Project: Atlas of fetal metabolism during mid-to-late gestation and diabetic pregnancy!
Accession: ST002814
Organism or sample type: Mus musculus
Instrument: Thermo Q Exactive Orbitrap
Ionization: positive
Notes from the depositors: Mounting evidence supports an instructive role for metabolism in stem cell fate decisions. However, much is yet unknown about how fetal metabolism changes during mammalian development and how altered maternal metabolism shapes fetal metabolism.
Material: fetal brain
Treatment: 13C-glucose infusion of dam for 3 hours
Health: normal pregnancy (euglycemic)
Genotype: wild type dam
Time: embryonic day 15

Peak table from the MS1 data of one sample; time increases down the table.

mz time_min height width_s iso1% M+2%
204.1579 4.71 1.6e5 32 - -
202.1183 4.71 1.2e5 29 - -
186.1122 4.71 9.4e4 29 - -
164.0914 4.71 8.2e4 69 - -
122.0690 4.71 7.1e4 29 - -
132.0929 4.71 7.0e4 48 - -
132.0795 4.71 6.9e4 16 - -
261.1202 4.71 4.7e4 179 - -
209.0681 4.71 4.5e4 73 - -
121.0571 4.71 4.0e4 16 - -
189.1131 4.71 3.4e4 160 - -
321.0409 4.71 2.3e4 32 - -
366.2108 4.71 2.0e4 32 - -
211.0684 4.76 1.8e5 25 - -
150.0769 4.76 1.7e5 13 - -
320.1805 4.76 1.7e5 25 17 -
150.1061 4.76 1.6e5 13 - -
132.0974 4.76 1.4e5 22 - -
321.2007 4.76 5.5e4 19 - -
204.1658 4.76 4.6e4 26 - -
292.1492 4.76 4.5e4 35 - -
445.1632 4.76 3.8e4 73 - -
193.1543 4.76 3.7e4 16 - -
227.0420 4.76 3.5e4 22 - -
212.0100 4.76 3.0e4 35 - -
205.0456 4.76 2.9e4 26 - -
444.2688 4.76 2.6e4 29 - -
86.1180 4.76 1.5e4 26 - -
150.0083 4.81 2.1e5 13 - -
150.0369 4.81 2.1e5 16 - -
291.0690 4.81 1.9e5 25 21 -
193.0943 4.81 1.2e5 73 - -
338.1367 4.81 8.8e4 19 - -
400.1815 4.81 8.1e4 28 - -
204.1040 4.81 7.6e4 26 - -
151.0549 4.81 6.7e4 28 - -
194.0218 4.81 4.8e4 16 - -
150.0464 4.81 4.5e4 25 - -
119.0545 4.81 4.1e4 16 - -
172.0398 4.81 3.9e4 19 - -
150.0716 4.81 3.8e4 19 - -
133.1332 4.81 3.7e4 19 - -
416.0263 4.81 2.1e4 42 - -
110.0715 4.81 2.0e4 25 - -
203.1830 4.81 1.9e4 63 - -
180.1018 4.81 1.8e4 23 - -
213.1227 4.87 1.9e5 85 - -
118.1051 4.87 1.3e5 25 - -
118.0931 4.87 1.2e5 22 - -
118.0756 4.87 1.1e5 22 - -
307.0429 4.87 8.4e4 19 - -
418.1375 4.87 8.0e4 25 - -
388.1885 4.87 7.5e4 25 - -
176.1390 4.87 5.8e4 32 - -
332.1842 4.87 1.9e4 69 - -
74.0237 4.87 1.9e4 19 - -
118.1034 4.92 2.1e5 25 - -
118.0506 4.92 2.0e5 16 - -
235.1645 4.92 1.6e5 25 - -
150.0516 4.92 1.6e5 25 - -
150.0530 4.92 1.5e5 22 - -
243.0523 4.92 1.5e5 16 - -
150.0395 4.92 1.3e5 15 - -
204.0938 4.92 1.3e5 35 - -
118.0792 4.92 1.1e5 22 - -
227.0631 4.92 5.7e4 19 - -
172.0600 4.92 4.9e4 38 - -
274.1751 4.92 1.8e4 22 - -
132.1185 4.97 1.9e5 12 - -
341.1344 4.97 1.1e5 25 - -
136.0423 4.97 8.6e4 18 - -
375.2012 4.97 6.2e4 15 - -
150.0826 4.97 5.4e4 31 - -
205.1057 4.97 5.1e4 18 - -
106.0500 4.97 4.5e4 25 - -
249.0602 4.97 3.9e4 12 - -
354.1470 4.97 3.6e4 12 - -
205.0623 4.97 3.5e4 19 - -
201.1955 4.97 3.3e4 19 - -
288.1905 4.97 2.5e4 15 - -
310.1750 4.97 2.4e4 28 - -
150.0100 5.03 1.9e5 25 - -
144.0804 5.03 1.3e5 28 - -
159.0913 5.03 9.3e4 28 - -
119.0161 5.03 8.5e4 25 - -
205.0197 5.03 7.4e4 18 - -
218.1130 5.03 6.2e4 43 - -
308.1591 5.03 5.0e4 21 - -
372.1499 5.03 4.8e4 28 - -
129.0658 5.03 3.7e4 47 - -
205.0666 5.03 2.9e4 21 - -
336.1913 5.03 2.7e4 34 - -
456.1022 5.03 2.6e4 44 - -
118.1142 5.03 2.2e4 12 - -
118.0680 5.08 1.5e5 18 - -
138.0109 5.08 6.1e4 28 - -
176.1277 5.08 4.8e4 44 - -
406.1805 5.08 4.0e4 40 - -
336.1753 5.08 3.7e4 31 - -
443.2272 5.08 3.3e4 25 - -
